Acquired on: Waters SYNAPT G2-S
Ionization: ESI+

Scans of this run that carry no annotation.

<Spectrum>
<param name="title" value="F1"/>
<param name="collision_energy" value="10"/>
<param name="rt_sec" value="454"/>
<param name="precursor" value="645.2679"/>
<Mz>645.2685 399.1597 400.1633 269.0963 297.0890 601.4416 85.0645 413.1369</Mz>
<rel_int>1.00 0.09 0.02 0.01 0.01 0.01 0.01 0.01</rel_int>
</Spectrum>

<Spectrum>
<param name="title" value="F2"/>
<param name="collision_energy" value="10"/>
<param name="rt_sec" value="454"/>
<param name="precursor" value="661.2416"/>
<Mz>661.2419 318.8700 625.0175 633.7177 656.9645 287.0905 569.1491 659.4120 389.7914 440.6638 598.1969 559.1828 593.4816</Mz>
<rel_int>1.00 0.01 0.01 0.01 0.01 0.01 0.01 0.01 0.01 0.01 0.01 0.01 0.01</rel_int>
</Spectrum>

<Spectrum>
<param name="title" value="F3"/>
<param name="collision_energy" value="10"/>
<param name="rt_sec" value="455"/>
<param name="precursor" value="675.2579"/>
<Mz>675.2540 302.0386 574.1364 430.0848 360.0448 664.1801 81.0355 215.9680 223.9689 472.0652 558.1629 584.6605 609.7102 653.5869 517.3562 614.6479 488.1242 241.0085</Mz>
<rel_int>1.00 0.19 0.17 0.16 0.16 0.16 0.13 0.13 0.12 0.12 0.12 0.12 0.12 0.11 0.11 0.11 0.11 0.10</rel_int>
</Spectrum>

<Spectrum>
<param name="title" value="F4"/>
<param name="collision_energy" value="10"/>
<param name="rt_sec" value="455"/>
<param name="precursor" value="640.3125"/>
<Mz>181.0846 247.1167 640.3102 396.6534 97.0293 145.9069 181.0901 201.0518 85.0625 229.1045 247.1117 271.1180 57.0683 397.0652 475.1537 255.0482 613.0516 248.1183</Mz>
<rel_int>1.00 0.54 0.44 0.43 0.26 0.26 0.22 0.21 0.19 0.18 0.16 0.13 0.13 0.12 0.11 0.10 0.10 0.09</rel_int>
</Spectrum>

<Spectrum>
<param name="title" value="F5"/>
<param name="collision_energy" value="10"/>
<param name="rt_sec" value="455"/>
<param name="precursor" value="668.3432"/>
<Mz>408.4382 301.0526 668.3530 57.0699 408.4673 240.0986 509.2607 85.0645 486.0577 297.0991 288.9850</Mz>
<rel_int>1.00 0.11 0.10 0.05 0.04 0.03 0.03 0.03 0.02 0.02 0.02</rel_int>
</Spectrum>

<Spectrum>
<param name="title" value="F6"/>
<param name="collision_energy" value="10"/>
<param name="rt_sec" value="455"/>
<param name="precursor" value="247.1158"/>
<Mz>157.0528 149.9046 190.9273 150.9144 162.0447 187.9384 149.9089 119.9617 233.7717 107.9421 116.0435 197.9864</Mz>
<rel_int>1.00 0.95 0.87 0.67 0.63 0.63 0.62 0.59 0.50 0.47 0.47 0.47</rel_int>
</Spectrum>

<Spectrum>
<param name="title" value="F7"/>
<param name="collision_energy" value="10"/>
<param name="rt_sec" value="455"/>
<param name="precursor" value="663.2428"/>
<Mz>510.6552 663.2410 643.6080 510.6873 510.7475 590.9579 625.1954 87.1230 166.2046 176.8502 183.7933 205.8157 311.6748 603.1624 180.9935 194.8653 210.1291 316.8585</Mz>
<rel_int>1.00 0.51 0.06 0.04 0.04 0.03 0.03 0.02 0.02 0.02 0.02 0.02 0.02 0.02 0.02 0.02 0.02 0.02</rel_int>
</Spectrum>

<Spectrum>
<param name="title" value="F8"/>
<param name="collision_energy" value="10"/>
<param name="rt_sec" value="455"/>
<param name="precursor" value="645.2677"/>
<Mz>645.2689 399.1588 399.1663 557.6239 182.2079 536.3179 543.1998 563.9865 269.1012 99.9686 103.0090 356.3625 400.1616 620.8626 371.3790 548.0406 80.1079 287.1083</Mz>
<rel_int>1.00 0.16 0.05 0.03 0.02 0.02 0.02 0.02 0.02 0.02 0.02 0.02 0.02 0.02 0.01 0.01 0.01 0.01</rel_int>
</Spectrum>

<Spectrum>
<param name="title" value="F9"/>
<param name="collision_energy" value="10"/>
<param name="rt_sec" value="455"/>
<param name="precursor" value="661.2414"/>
<Mz>661.2440 101.0008 114.1009 225.7844 143.8893 383.7872 253.1443 271.1480 389.2471 580.9677 345.1963 210.9059 597.6951 615.5934 140.9320 313.2611 372.4208 372.9753</Mz>
<rel_int>1.00 0.14 0.05 0.04 0.04 0.03 0.03 0.03 0.03 0.03 0.02 0.02 0.02 0.02 0.02 0.02 0.02 0.02</rel_int>
</Spectrum>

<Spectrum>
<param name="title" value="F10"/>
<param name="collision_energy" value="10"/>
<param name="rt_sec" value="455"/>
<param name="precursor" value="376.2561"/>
<Mz>376.2538 292.1926 358.7057 192.1123 302.1763 292.2020 302.1833 239.0703 123.0649 135.1240 235.0237 243.1253 309.0014 347.4018 372.7022 69.0847 277.2754 293.1853</Mz>
<rel_int>1.00 0.52 0.37 0.33 0.24 0.22 0.19 0.18 0.17 0.17 0.17 0.17 0.17 0.17 0.17 0.15 0.15 0.15</rel_int>
</Spectrum>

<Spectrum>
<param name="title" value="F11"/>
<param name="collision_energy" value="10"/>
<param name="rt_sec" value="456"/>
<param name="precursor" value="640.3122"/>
<Mz>247.1182 271.1147 640.3128 402.8203 85.0637 630.0179 181.0832 181.0900 247.1116 473.4240 536.3165 554.5665 266.9354 524.0087 108.9813 87.9856 286.6937 436.9328</Mz>
<rel_int>1.00 0.67 0.46 0.43 0.41 0.39 0.34 0.29 0.23 0.20 0.20 0.20 0.19 0.16 0.15 0.14 0.14 0.14</rel_int>
</Spectrum>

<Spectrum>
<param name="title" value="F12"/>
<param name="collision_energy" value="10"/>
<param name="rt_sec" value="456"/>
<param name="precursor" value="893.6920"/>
<Mz>893.6910 551.9912 844.6180 679.4531 857.2485 366.3315 749.1888 825.1460 72.1032 148.8304 438.2761 466.8535 872.8121 395.2164 411.3799 455.2706 627.1848 806.6307</Mz>
<rel_int>1.00 0.36 0.33 0.24 0.23 0.20 0.17 0.17 0.15 0.14 0.14 0.14 0.14 0.13 0.13 0.13 0.13 0.13</rel_int>
</Spectrum>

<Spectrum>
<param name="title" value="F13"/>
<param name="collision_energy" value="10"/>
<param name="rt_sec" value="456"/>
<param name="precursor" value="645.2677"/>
<Mz>645.2668 399.1571 362.9834 606.4359 543.2015 462.6634 269.1002 464.3661 561.9882 183.1461 148.8676 604.7718 123.9437 543.2818 562.3845 124.0650 344.0947 395.2687</Mz>
<rel_int>1.00 0.06 0.06 0.04 0.03 0.03 0.03 0.03 0.03 0.03 0.02 0.02 0.02 0.02 0.02 0.02 0.02 0.02</rel_int>
</Spectrum>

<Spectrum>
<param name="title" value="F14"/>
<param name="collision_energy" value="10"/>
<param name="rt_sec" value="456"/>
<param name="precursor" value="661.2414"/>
<Mz>661.2426 645.2700 403.8704 461.3358 558.0723 629.3529 159.8322 293.7374 365.8321 513.9246</Mz>
<rel_int>1.00 0.13 0.12 0.10 0.09 0.09 0.08 0.08 0.08 0.08</rel_int>
</Spectrum>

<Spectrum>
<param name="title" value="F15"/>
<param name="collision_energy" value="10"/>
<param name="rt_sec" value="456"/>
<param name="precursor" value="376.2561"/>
<Mz>376.2600 209.1316 221.8729 337.1868 233.0531 252.1040 235.8273 68.9684 125.9502 196.0734 264.1814 77.9948 125.8328</Mz>
<rel_int>1.00 0.58 0.57 0.47 0.40 0.36 0.34 0.28 0.28 0.28 0.28 0.26 0.26</rel_int>
</Spectrum>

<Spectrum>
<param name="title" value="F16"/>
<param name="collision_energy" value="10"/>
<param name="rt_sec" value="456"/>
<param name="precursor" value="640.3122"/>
<Mz>247.1175 351.1723 348.9563 316.0145 481.5277 141.0639 130.0601 205.0972 305.9298 561.9673 55.0387 139.1316 306.0634 349.0379 400.2549 449.1108 607.6040</Mz>
<rel_int>1.00 0.71 0.58 0.48 0.38 0.35 0.31 0.31 0.31 0.31 0.29 0.29 0.29 0.29 0.29 0.29 0.29</rel_int>
</Spectrum>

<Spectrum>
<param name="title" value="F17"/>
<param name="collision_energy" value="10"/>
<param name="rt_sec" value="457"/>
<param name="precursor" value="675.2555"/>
<Mz>675.2502 166.9805 646.8370 346.9687 541.9247 359.8730 664.1417 375.1027 68.0849 169.0867 224.8986 439.4760 508.4985 589.0178 233.1734 502.6884 508.7580 616.1753</Mz>
<rel_int>1.00 0.71 0.69 0.60 0.51 0.40 0.31 0.29 0.27 0.27 0.27 0.27 0.27 0.27 0.25 0.25 0.25 0.25</rel_int>
</Spectrum>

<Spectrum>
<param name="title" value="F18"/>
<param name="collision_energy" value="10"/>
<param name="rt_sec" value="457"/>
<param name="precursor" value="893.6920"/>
<Mz>893.6868 342.0895 630.3921 635.2006 777.3457 891.0143 60.0482 238.0429 734.8539 222.0824 85.9720 131.1584 331.9401 528.1891 578.2096 784.5681 202.9215 419.1711</Mz>
<rel_int>1.00 0.10 0.09 0.08 0.08 0.07 0.07 0.07 0.07 0.07 0.07 0.06 0.06 0.06 0.06 0.06 0.06 0.06</rel_int>
</Spectrum>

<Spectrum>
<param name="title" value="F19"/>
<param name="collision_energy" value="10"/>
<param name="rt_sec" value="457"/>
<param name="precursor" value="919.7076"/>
<Mz>919.6944 237.2748 893.6924 868.2506 867.6566 885.4908 909.6500 52.0252 88.9241 871.4997 342.1476 855.7391 62.9760 895.6877 757.9200 772.1280 365.3181 418.1828</Mz>
<rel_int>1.00 0.57 0.52 0.51 0.48 0.45 0.45 0.42 0.42 0.38 0.35 0.31 0.30 0.30 0.29 0.29 0.28 0.27</rel_int>
</Spectrum>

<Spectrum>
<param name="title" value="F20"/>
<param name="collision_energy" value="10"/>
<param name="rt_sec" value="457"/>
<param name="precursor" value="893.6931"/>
<Mz>893.6815 893.7001 690.4465 485.2228 786.2534 511.7536 863.9974 532.9453 688.0141 711.5016 819.4652 822.3480 439.7359 705.7369 515.4342 806.5374 889.9918 355.1519</Mz>
<rel_int>1.00 0.98 0.45 0.40 0.38 0.35 0.35 0.31 0.29 0.29 0.26 0.25 0.24 0.22 0.21 0.21 0.21 0.20</rel_int>
</Spectrum>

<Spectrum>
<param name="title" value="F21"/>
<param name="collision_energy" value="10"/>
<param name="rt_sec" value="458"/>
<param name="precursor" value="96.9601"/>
<Mz>75.7594 61.0253 88.4228 51.0467 51.1545 67.4442</Mz>
<rel_int>1.00 0.79 0.79 0.74 0.74 0.74</rel_int>
</Spectrum>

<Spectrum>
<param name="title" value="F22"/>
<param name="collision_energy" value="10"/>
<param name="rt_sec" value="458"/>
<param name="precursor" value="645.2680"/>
<Mz>645.2684 373.4118 413.1689 265.1064 370.0325 313.1141 435.7195 123.0785 289.1300 455.7052 501.8352 329.0486 613.8745 319.1398 211.8942 243.8409 252.1867 62.9718</Mz>
<rel_int>1.00 0.17 0.14 0.13 0.12 0.08 0.08 0.07 0.07 0.07 0.07 0.07 0.07 0.07 0.06 0.06 0.06 0.06</rel_int>
</Spectrum>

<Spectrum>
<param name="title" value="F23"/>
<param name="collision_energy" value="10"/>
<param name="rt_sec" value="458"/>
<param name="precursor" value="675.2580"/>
<Mz>96.1201 675.2559 544.3835 556.8958 651.3525 131.8743 243.1796 322.9194 597.2260 658.3674 69.0365 219.0606 352.2298 441.8850</Mz>
<rel_int>1.00 0.34 0.08 0.05 0.04 0.04 0.04 0.04 0.04 0.04 0.03 0.03 0.03 0.03</rel_int>
</Spectrum>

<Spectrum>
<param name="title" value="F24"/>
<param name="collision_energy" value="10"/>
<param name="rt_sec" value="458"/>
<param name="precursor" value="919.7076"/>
<Mz>269.2537 919.7081 891.3884 801.9164 733.3021 875.4654 116.1266 629.2608 134.0030 245.7335 391.3029 473.8457 882.9086 75.0064 81.9472 191.0933 202.1688 330.9422</Mz>
<rel_int>1.00 0.77 0.40 0.33 0.21 0.21 0.16 0.13 0.12 0.12 0.12 0.12 0.12 0.12 0.11 0.11 0.11 0.11</rel_int>
</Spectrum>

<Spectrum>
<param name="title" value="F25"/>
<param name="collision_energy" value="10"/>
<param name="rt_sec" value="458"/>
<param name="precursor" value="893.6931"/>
<Mz>893.6879 870.7320 811.7599 93.9250 183.1240 315.8168 789.7441 877.0435 349.3835 449.8583 513.6874 601.2160 601.3276 641.0020 330.0265 385.0555 449.9563 634.1163</Mz>
<rel_int>1.00 0.33 0.25 0.20 0.20 0.20 0.20 0.20 0.19 0.19 0.19 0.19 0.19 0.19 0.18 0.18 0.18 0.18</rel_int>
</Spectrum>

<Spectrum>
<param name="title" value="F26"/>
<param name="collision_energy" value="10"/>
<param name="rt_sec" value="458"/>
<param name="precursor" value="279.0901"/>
<Mz>279.0887 201.0432 171.8661 202.0508 173.0511 156.8897 134.1512 274.9466 202.0441 115.9658 201.0587 172.8662 148.1392 50.9562 100.9125 65.0721 73.8807 144.9526</Mz>
<rel_int>1.00 0.86 0.58 0.49 0.33 0.32 0.27 0.26 0.22 0.20 0.18 0.15 0.14 0.13 0.13 0.13 0.13 0.13</rel_int>
</Spectrum>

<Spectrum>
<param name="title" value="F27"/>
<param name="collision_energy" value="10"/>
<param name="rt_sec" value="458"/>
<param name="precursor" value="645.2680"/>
<Mz>645.2690 566.6926 572.8696 327.1760 264.8609 543.1908 557.2047 497.1574 577.1182 65.9743 400.1550 456.6864 534.8481 628.9427 173.0415</Mz>
<rel_int>1.00 0.51 0.49 0.45 0.38 0.28 0.26 0.25 0.25 0.21 0.20 0.20 0.20 0.20 0.18</rel_int>
</Spectrum>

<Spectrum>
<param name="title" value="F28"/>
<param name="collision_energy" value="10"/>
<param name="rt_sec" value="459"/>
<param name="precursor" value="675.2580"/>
<Mz>675.2559 424.4785 634.0283 658.0530 80.0052 254.9565 418.8735 492.5727 556.8812 230.1875 376.7929 540.5289 577.9672 643.5175 452.2958 623.7086</Mz>
<rel_int>1.00 0.13 0.11 0.11 0.10 0.10 0.10 0.10 0.10 0.09 0.09 0.09 0.09 0.09 0.08 0.08</rel_int>
</Spectrum>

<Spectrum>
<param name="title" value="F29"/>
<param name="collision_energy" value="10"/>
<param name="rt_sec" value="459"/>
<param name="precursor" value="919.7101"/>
<Mz>208.9807 919.7089 143.8749 893.6812 894.6966 209.0014 209.0400 840.6101 904.7386 861.7269 611.9000 818.3452 314.9851 475.3551 308.2236 198.1026 908.0197 309.7487</Mz>
<rel_int>1.00 0.22 0.22 0.08 0.07 0.06 0.05 0.05 0.05 0.04 0.04 0.04 0.04 0.04 0.04 0.03 0.03 0.03</rel_int>
</Spectrum>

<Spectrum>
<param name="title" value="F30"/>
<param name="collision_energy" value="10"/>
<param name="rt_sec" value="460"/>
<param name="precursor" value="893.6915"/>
<Mz>893.6888 570.3181 872.7153 392.2889 487.2143 719.5135 557.7220 722.6082 325.7298 116.0493 190.7733 198.2072 391.1387 502.8612 739.4382 190.7881 866.4351</Mz>
<rel_int>1.00 0.22 0.14 0.11 0.09 0.09 0.09 0.08 0.08 0.07 0.07 0.07 0.07 0.07 0.07 0.06 0.06</rel_int>
</Spectrum>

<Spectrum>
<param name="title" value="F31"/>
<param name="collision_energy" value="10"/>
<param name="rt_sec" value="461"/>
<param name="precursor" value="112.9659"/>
<Mz>100.0714 55.9799 92.1277 110.9641 73.0816</Mz>
<rel_int>1.00 0.94 0.94 0.94 0.88</rel_int>
</Spectrum>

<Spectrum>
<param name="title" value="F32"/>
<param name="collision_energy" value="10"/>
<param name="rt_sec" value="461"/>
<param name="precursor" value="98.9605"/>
<Mz>88.1301 52.6509 62.5340 62.9842 80.7477 85.6651</Mz>
<rel_int>1.00 0.88 0.88 0.88 0.88 0.88</rel_int>
</Spectrum>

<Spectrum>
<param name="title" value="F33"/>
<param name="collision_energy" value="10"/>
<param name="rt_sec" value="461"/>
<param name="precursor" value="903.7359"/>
<Mz>903.7421 825.4026 624.5001 793.4965 460.1608 494.5821 750.6008 755.8271 802.6500 420.6894 500.8757 795.6279 112.0965</Mz>
<rel_int>1.00 0.23 0.20 0.18 0.17 0.16 0.16 0.16 0.15 0.14 0.14 0.14 0.13</rel_int>
</Spectrum>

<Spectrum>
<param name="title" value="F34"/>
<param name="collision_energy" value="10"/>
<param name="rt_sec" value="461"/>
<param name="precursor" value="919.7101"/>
<Mz>919.6971 729.0005 854.4986 694.3044 736.4260 716.3884 348.2709 353.4110 532.8138 882.3122 895.0692 189.8865 212.1597 715.8972</Mz>
<rel_int>1.00 0.30 0.30 0.25 0.23 0.20 0.16 0.16 0.16 0.16 0.16 0.15 0.15 0.15</rel_int>
</Spectrum>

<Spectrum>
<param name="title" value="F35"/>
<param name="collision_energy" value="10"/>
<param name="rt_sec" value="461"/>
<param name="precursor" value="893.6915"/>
<Mz>893.6918 709.1616 877.9291 604.7732 800.8727 562.0184 638.5626 707.9377 269.1638 489.1100 512.9133 81.0455 377.9330 436.8228 464.9455 724.0983 735.6970 790.8154</Mz>
<rel_int>1.00 0.14 0.13 0.11 0.09 0.08 0.07 0.06 0.06 0.06 0.06 0.05 0.05 0.05 0.05 0.05 0.05 0.05</rel_int>
</Spectrum>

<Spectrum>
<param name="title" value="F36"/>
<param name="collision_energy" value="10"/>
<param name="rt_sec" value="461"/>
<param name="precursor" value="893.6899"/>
<Mz>893.6887 442.9480 541.1848 868.8808 737.5595 350.1934 382.9970 726.5668 174.0050 312.8717 224.9820 225.8268 454.4779 839.9886 320.2608 597.3232 227.7851 804.0624</Mz>
<rel_int>1.00 0.33 0.19 0.19 0.16 0.15 0.15 0.15 0.14 0.14 0.14 0.14 0.14 0.13 0.12 0.12 0.12 0.12</rel_int>
</Spectrum>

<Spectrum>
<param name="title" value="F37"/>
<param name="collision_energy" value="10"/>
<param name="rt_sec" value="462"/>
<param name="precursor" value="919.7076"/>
<Mz>919.7070 415.8629 390.8496 699.1192 865.6023 895.7089 689.0223 268.0834 702.5811 394.0527 752.9727 278.7671 892.2155 270.2468 291.2190 677.5530 214.0232 324.1690</Mz>
<rel_int>1.00 0.20 0.19 0.18 0.17 0.15 0.15 0.14 0.12 0.11 0.11 0.10 0.10 0.09 0.09 0.09 0.07 0.07</rel_int>
</Spectrum>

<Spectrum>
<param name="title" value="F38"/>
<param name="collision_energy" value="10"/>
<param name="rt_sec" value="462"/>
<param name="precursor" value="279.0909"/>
<Mz>279.0897 185.8621 201.0459 133.0206 189.0368 171.8656 254.8147 127.9535 183.0337 156.8888 241.8897 109.0163 157.8517 157.8943 189.1089</Mz>
<rel_int>1.00 0.71 0.70 0.37 0.21 0.20 0.20 0.16 0.16 0.14 0.13 0.12 0.12 0.12 0.12</rel_int>
</Spectrum>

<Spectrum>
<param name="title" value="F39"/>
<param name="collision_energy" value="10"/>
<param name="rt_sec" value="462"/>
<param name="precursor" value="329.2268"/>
<Mz>329.2291 115.9048 295.2403 210.8812 98.9861 195.1004 163.8931 77.9513 289.1353 113.8794 160.8643 184.9059 246.9863 318.0696 258.0495</Mz>
<rel_int>1.00 0.92 0.75 0.69 0.67 0.67 0.47 0.44 0.44 0.42 0.42 0.42 0.42 0.42 0.39</rel_int>
</Spectrum>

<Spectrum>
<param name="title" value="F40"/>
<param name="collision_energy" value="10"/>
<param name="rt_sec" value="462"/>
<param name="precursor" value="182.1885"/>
<Mz>139.9861 155.0825 97.9684 137.9610 58.0731 58.0831 182.1875</Mz>
<rel_int>1.00 0.92 0.79 0.78 0.62 0.62 0.58</rel_int>
</Spectrum>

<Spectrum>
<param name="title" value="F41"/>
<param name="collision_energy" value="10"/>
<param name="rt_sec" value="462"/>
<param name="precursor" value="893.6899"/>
<Mz>893.6876 326.9385 873.3644 670.5329 695.4497 70.9958 143.9727 317.6602 435.5312 741.6899 167.1398 341.7929 408.7572 498.6781 664.5590</Mz>
<rel_int>1.00 0.38 0.13 0.12 0.11 0.07 0.07 0.07 0.07 0.07 0.07 0.07 0.06 0.06 0.06</rel_int>
</Spectrum>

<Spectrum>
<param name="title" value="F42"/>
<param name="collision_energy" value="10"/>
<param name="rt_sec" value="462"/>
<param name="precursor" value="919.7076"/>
<Mz>919.7057 893.7151 121.0328 310.8422 577.0321 783.4730 490.8276 869.5009 290.2679 89.9786 167.1811 419.7845 511.0193 522.6775 664.7276 749.6991 916.3713 137.9700</Mz>
<rel_int>1.00 0.14 0.12 0.11 0.08 0.07 0.06 0.06 0.05 0.05 0.05 0.05 0.05 0.05 0.05 0.05 0.05 0.04</rel_int>
</Spectrum>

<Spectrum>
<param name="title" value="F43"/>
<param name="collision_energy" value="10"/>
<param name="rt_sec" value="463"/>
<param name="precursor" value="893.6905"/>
<Mz>893.6942 730.7844 274.0512 826.1578 173.0444 228.9289 284.7042 336.4120 719.9598 748.2576 543.9295 774.9297 104.9819 246.7609 253.2641 540.4183 617.1432 743.3279</Mz>
<rel_int>1.00 0.54 0.28 0.22 0.20 0.20 0.20 0.17 0.17 0.17 0.17 0.17 0.16 0.16 0.16 0.15 0.15 0.15</rel_int>
</Spectrum>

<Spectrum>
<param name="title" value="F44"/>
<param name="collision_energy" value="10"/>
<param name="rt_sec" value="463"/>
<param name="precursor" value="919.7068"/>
<Mz>919.7115 600.4757 179.8983 705.4127 522.8838 638.7672 625.7729 560.4712 444.0968 851.0627 291.8853 758.3082 497.0018 189.7766 727.2192 87.8651 180.0954 192.1534</Mz>
<rel_int>1.00 0.16 0.15 0.14 0.13 0.12 0.12 0.11 0.11 0.10 0.10 0.10 0.09 0.09 0.09 0.08 0.08 0.08</rel_int>
</Spectrum>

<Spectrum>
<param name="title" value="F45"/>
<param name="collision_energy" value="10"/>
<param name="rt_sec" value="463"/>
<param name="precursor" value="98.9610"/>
<Mz>69.9708 79.0398 88.7518</Mz>
<rel_int>1.00 1.00 1.00</rel_int>
</Spectrum>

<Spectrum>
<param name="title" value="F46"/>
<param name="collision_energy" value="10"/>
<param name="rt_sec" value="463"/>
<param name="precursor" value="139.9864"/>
<Mz>102.8626 63.2289 74.1840 124.2093</Mz>
<rel_int>1.00 0.52 0.52 0.52</rel_int>
</Spectrum>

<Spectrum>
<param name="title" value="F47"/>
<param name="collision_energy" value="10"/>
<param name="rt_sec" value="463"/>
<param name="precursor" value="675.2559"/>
<Mz>451.6773 87.9426 421.0670 675.2659 483.3273 239.1308 469.6889 555.7410 134.0817 510.3261 245.9458 577.1130 616.1849 53.9440 86.9380 386.3361 503.0971 520.6418</Mz>
<rel_int>1.00 0.93 0.78 0.70 0.65 0.47 0.45 0.45 0.42 0.42 0.38 0.38 0.38 0.35 0.35 0.35 0.35 0.35</rel_int>
</Spectrum>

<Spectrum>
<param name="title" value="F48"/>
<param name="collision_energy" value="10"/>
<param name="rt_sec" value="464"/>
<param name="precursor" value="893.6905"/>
<Mz>893.6860 254.8455 648.8501 714.8684 837.1166 518.1873 658.8654 347.9924 433.0406 594.4310 637.4477 688.3147 171.8919 247.9294 388.8080 737.8564 788.1535</Mz>
<rel_int>1.00 0.14 0.08 0.08 0.07 0.07 0.07 0.06 0.06 0.06 0.06 0.06 0.06 0.06 0.06 0.06 0.06</rel_int>
</Spectrum>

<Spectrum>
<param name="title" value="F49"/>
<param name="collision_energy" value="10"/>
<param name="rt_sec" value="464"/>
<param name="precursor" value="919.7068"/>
<Mz>919.7109 393.3980 887.2635 880.1134 294.2296 143.1714 696.7136 608.1961 490.5662 891.0521 66.0275 75.0354 206.0997 480.3715 552.0682 690.1003 760.9328 769.4481</Mz>
<rel_int>1.00 0.13 0.12 0.11 0.09 0.06 0.06 0.06 0.05 0.05 0.05 0.05 0.05 0.05 0.05 0.05 0.05 0.05</rel_int>
</Spectrum>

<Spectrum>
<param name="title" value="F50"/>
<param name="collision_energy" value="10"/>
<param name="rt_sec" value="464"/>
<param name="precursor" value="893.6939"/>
<Mz>893.6981 223.2590 293.8380 107.1085 496.4114 741.8586 228.0854 245.2800 596.3126 816.2968 773.9152 878.7331 881.7551 679.4072 760.2395 776.3174 135.8463 79.9503</Mz>
<rel_int>1.00 0.20 0.18 0.17 0.16 0.16 0.12 0.12 0.12 0.12 0.11 0.11 0.10 0.10 0.10 0.10 0.09 0.09</rel_int>
</Spectrum>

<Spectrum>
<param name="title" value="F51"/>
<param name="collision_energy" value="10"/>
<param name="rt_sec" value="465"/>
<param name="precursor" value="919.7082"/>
<Mz>919.7073 671.8124 329.1068 401.2851 894.7079 430.8427 187.8367 503.6536 597.9669 894.6899 500.4315 96.8833 554.4619 817.4286 239.2534 135.1349 510.3582 102.9979</Mz>
<rel_int>1.00 0.12 0.09 0.08 0.08 0.08 0.07 0.07 0.07 0.07 0.06 0.05 0.05 0.05 0.05 0.05 0.05 0.04</rel_int>
</Spectrum>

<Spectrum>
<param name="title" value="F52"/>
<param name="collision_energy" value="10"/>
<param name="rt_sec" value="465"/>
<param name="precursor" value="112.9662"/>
<Mz>82.3221 59.7264 59.2835 68.9630 90.1877 92.2721 54.3404 84.8872</Mz>
<rel_int>1.00 0.71 0.57 0.54 0.54 0.54 0.50 0.50</rel_int>
</Spectrum>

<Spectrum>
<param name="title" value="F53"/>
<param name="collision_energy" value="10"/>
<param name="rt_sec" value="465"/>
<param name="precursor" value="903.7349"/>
<Mz>353.2032 630.4323 859.1647 206.9162 669.2135 605.1432 830.1240 694.1950 876.2986 899.6319 109.9543 903.7265 83.9654 311.7935 701.8922 85.9938 126.8521 375.6720</Mz>
<rel_int>1.00 0.64 0.48 0.35 0.33 0.27 0.27 0.26 0.25 0.25 0.20 0.19 0.18 0.18 0.18 0.18 0.17 0.17</rel_int>
</Spectrum>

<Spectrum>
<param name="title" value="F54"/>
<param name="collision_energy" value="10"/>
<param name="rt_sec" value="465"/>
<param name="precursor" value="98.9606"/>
<Mz>67.1774 54.1079 71.5648 73.5425 71.4164 78.4402 80.6603</Mz>
<rel_int>1.00 0.94 0.94 0.94 0.93 0.88 0.88</rel_int>
</Spectrum>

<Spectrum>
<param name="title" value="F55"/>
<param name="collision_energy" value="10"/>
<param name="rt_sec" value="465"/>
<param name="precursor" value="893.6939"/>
<Mz>231.7655 893.6963 633.7581 641.1115 450.6643 872.2590 231.7870 231.8283 157.1835 446.2320 691.1411 229.2415 530.6174 550.9586 615.4404 648.7832 822.5579 360.2314</Mz>
<rel_int>1.00 0.30 0.07 0.07 0.05 0.04 0.04 0.04 0.03 0.03 0.03 0.03 0.03 0.03 0.03 0.03 0.03 0.03</rel_int>
</Spectrum>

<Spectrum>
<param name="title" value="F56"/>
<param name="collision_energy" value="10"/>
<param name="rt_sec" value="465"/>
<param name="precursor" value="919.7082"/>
<Mz>919.7103 893.6915 914.2916 915.0007 635.6796 788.6379 910.8670 301.9972 190.0296 363.1072 894.7025 220.2816 261.2712 588.0520 649.0667 773.8685 881.3653 896.5265</Mz>
<rel_int>1.00 0.18 0.14 0.09 0.08 0.08 0.07 0.06 0.06 0.06 0.06 0.05 0.05 0.05 0.05 0.05 0.05 0.05</rel_int>
</Spectrum>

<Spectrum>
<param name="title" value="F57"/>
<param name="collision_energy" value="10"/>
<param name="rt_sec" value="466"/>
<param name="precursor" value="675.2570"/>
<Mz>675.2605 144.8615 434.2641 616.9645 288.1909 517.0078 428.3499 539.4484 412.9544 74.0830 455.0370 393.9964 494.9319 671.8011 78.9559 338.7881 472.2095 144.9102</Mz>
<rel_int>1.00 0.47 0.09 0.06 0.04 0.04 0.03 0.03 0.03 0.03 0.02 0.02 0.02 0.02 0.02 0.02 0.02 0.02</rel_int>
</Spectrum>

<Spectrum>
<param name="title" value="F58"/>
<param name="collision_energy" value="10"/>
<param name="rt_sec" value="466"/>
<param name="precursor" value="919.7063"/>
<Mz>919.6983 123.1468 804.8929 726.8687 757.0532 68.0552 568.9931 682.2505 813.1664 689.5101 793.1536 553.6465 661.0278 768.5996 835.5228 617.0334 520.0236 68.0239</Mz>
<rel_int>1.00 0.66 0.23 0.20 0.17 0.16 0.16 0.16 0.15 0.13 0.13 0.12 0.11 0.11 0.11 0.10 0.10 0.09</rel_int>
</Spectrum>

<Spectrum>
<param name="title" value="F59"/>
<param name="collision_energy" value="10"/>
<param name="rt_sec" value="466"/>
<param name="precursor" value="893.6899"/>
<Mz>893.6934 480.4514 508.1266 232.1030 549.3662 463.0251 601.7297 254.8385 359.0433 409.7551 780.2766 57.8984 334.1021 424.5099 838.6526 518.1263 55.0167 236.0372</Mz>
<rel_int>1.00 0.83 0.13 0.12 0.11 0.08 0.08 0.08 0.08 0.07 0.06 0.05 0.05 0.05 0.05 0.05 0.04 0.04</rel_int>
</Spectrum>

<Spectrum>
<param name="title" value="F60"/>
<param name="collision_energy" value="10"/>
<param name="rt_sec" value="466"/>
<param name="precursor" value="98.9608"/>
<Mz>54.1680 70.8796 58.2623</Mz>
<rel_int>1.00 1.00 0.93</rel_int>
</Spectrum>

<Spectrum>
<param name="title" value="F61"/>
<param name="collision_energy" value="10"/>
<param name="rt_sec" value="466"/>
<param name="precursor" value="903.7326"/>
<Mz>903.7271 442.8775 269.7115 619.4723 588.2730 653.5298 304.9424 852.0184 329.0638 873.4739 618.9979 538.3879 703.0430 775.3096 70.0719 130.1665 334.8000 422.1443</Mz>
<rel_int>1.00 0.76 0.64 0.45 0.38 0.35 0.28 0.20 0.19 0.19 0.17 0.14 0.14 0.14 0.13 0.13 0.13 0.13</rel_int>
</Spectrum>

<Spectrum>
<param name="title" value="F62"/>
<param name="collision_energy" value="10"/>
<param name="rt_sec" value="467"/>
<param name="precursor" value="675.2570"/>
<Mz>675.2557 428.1898 411.1357 653.5543 616.9514 659.1076 515.5640 589.2516 662.5312 355.3904 595.1912 327.0959 341.8790 469.5665 671.3573 226.2573 346.9359 435.7386</Mz>
<rel_int>1.00 0.04 0.04 0.03 0.03 0.02 0.02 0.02 0.02 0.01 0.01 0.01 0.01 0.01 0.01 0.01 0.01 0.01</rel_int>
</Spectrum>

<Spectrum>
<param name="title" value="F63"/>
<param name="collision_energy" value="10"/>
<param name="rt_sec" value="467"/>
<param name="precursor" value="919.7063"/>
<Mz>919.7035 897.2493 459.9874 722.3482 81.0266 103.9222 394.4559 639.5886 780.6179 833.1566 843.1448 911.1917 81.0317 399.7015 410.2898 536.5818</Mz>
<rel_int>1.00 0.16 0.08 0.06 0.06 0.06 0.06 0.06 0.06 0.06 0.06 0.06 0.05 0.05 0.05 0.05</rel_int>
</Spectrum>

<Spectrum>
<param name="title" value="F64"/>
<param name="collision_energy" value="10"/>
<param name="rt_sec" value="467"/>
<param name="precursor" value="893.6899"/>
<Mz>893.6913 277.2134 592.5062 738.2423 241.8745 684.8976 851.4728 469.5090 92.0710 183.9660 602.8319 64.0396 575.2259 61.9770 64.0003 75.0602 750.5938 783.5767</Mz>
<rel_int>1.00 0.36 0.25 0.23 0.22 0.19 0.19 0.18 0.15 0.15 0.15 0.14 0.14 0.13 0.13 0.13 0.13 0.13</rel_int>
</Spectrum>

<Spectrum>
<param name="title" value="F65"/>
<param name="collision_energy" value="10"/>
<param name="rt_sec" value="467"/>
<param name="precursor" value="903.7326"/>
<Mz>903.7257 785.7380 537.3307 507.7505 429.0831 811.7092 94.0287 99.9816 110.8673 534.0904 822.0527 893.6866 60.0415 177.1844 226.0514 298.8627 351.0531 408.0947</Mz>
<rel_int>1.00 0.33 0.20 0.19 0.18 0.18 0.14 0.13 0.13 0.13 0.13 0.13 0.12 0.12 0.12 0.11 0.11 0.11</rel_int>
</Spectrum>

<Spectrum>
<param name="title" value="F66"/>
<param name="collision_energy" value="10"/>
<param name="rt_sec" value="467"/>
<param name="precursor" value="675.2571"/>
<Mz>675.2562 131.0491 538.2513 553.3907 534.6297 232.2597 544.6892 557.0404 561.4384 592.1086 352.0570 289.1929 515.2710 598.1549 182.1152 506.1985 50.9845 75.9934</Mz>
<rel_int>1.00 0.08 0.07 0.06 0.05 0.03 0.03 0.03 0.03 0.03 0.03 0.03 0.03 0.03 0.02 0.02 0.02 0.02</rel_int>
</Spectrum>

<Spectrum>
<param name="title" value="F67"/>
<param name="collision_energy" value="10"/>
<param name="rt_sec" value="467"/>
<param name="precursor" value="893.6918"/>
<Mz>893.6945 136.9515 371.1347 695.7561 492.1638 762.7466 749.9996 177.1651 97.0209 240.8940 523.2076 584.9536 849.5034 113.1042 570.1027 576.6591 655.6304 725.2126</Mz>
<rel_int>1.00 0.26 0.20 0.20 0.15 0.13 0.12 0.12 0.11 0.10 0.10 0.10 0.10 0.09 0.09 0.09 0.09 0.09</rel_int>
</Spectrum>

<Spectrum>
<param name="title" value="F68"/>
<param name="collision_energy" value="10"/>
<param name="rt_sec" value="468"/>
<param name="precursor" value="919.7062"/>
<Mz>919.7025 277.1451 885.2885 530.8710 677.5231 674.3866 782.3292 455.6668 638.8137 681.8020 102.1257 894.6833 757.4752 870.3450 389.1140 694.4613 189.7796 384.2237</Mz>
<rel_int>1.00 0.20 0.16 0.12 0.08 0.08 0.08 0.08 0.07 0.07 0.07 0.06 0.06 0.06 0.05 0.05 0.05 0.05</rel_int>
</Spectrum>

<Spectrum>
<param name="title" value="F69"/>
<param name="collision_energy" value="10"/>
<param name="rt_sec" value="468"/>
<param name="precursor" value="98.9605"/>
<Mz>70.0411 74.3312 79.1512 81.3744</Mz>
<rel_int>1.00 0.88 0.88 0.88</rel_int>
</Spectrum>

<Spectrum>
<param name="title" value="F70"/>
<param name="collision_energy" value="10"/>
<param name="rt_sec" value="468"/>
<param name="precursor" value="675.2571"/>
<Mz>675.2570 594.7114 142.0069 643.3308 103.0400 356.2235 673.1508 56.0478 73.0197 597.2316 603.9144 637.7424 650.0958 503.9578 510.2842</Mz>
<rel_int>1.00 0.11 0.05 0.05 0.04 0.03 0.03 0.02 0.02 0.02 0.02 0.02 0.02 0.02 0.02</rel_int>
</Spectrum>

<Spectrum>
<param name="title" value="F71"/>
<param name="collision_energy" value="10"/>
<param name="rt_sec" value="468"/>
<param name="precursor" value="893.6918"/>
<Mz>893.6878 862.7401 312.7906 680.2585 358.9631 590.0287 867.7285 609.3285 326.2199 462.4819 683.5892 791.1227 844.5297</Mz>
<rel_int>1.00 0.23 0.15 0.11 0.08 0.07 0.06 0.06 0.05 0.05 0.05 0.05 0.05</rel_int>
</Spectrum>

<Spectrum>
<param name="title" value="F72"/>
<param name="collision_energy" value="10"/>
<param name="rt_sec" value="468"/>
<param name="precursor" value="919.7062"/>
<Mz>919.7117 894.6970 893.6901 601.9630 608.6490 831.3147 894.7134 77.0682 797.1583 113.1097 423.1278 539.0973 818.2592 914.2816 77.0739 113.0670 198.1646 479.1758</Mz>
<rel_int>1.00 0.16 0.15 0.13 0.11 0.11 0.11 0.10 0.10 0.09 0.09 0.09 0.09 0.09 0.08 0.08 0.08 0.08</rel_int>
</Spectrum>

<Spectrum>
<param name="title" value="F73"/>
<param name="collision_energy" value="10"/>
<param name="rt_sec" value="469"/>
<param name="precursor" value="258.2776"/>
<Mz>258.2810 163.9547 101.9766 147.0101 219.0828 107.1193 173.0867 111.0819 136.9206 109.9791 116.9330 84.9173 195.7814 224.1763</Mz>
<rel_int>1.00 0.38 0.32 0.26 0.21 0.20 0.19 0.16 0.15 0.11 0.08 0.08 0.08 0.08</rel_int>
</Spectrum>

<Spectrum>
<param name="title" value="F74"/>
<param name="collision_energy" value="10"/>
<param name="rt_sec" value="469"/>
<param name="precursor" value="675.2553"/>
<Mz>675.2582 269.2354 662.4608 584.9794 566.4738 575.2178 301.7762 226.7618 449.2584 611.6884 347.3687 624.4889 630.8894 105.9981 177.9645</Mz>
<rel_int>1.00 0.85 0.38 0.34 0.25 0.24 0.21 0.20 0.19 0.17 0.16 0.16 0.16 0.15 0.15</rel_int>
</Spectrum>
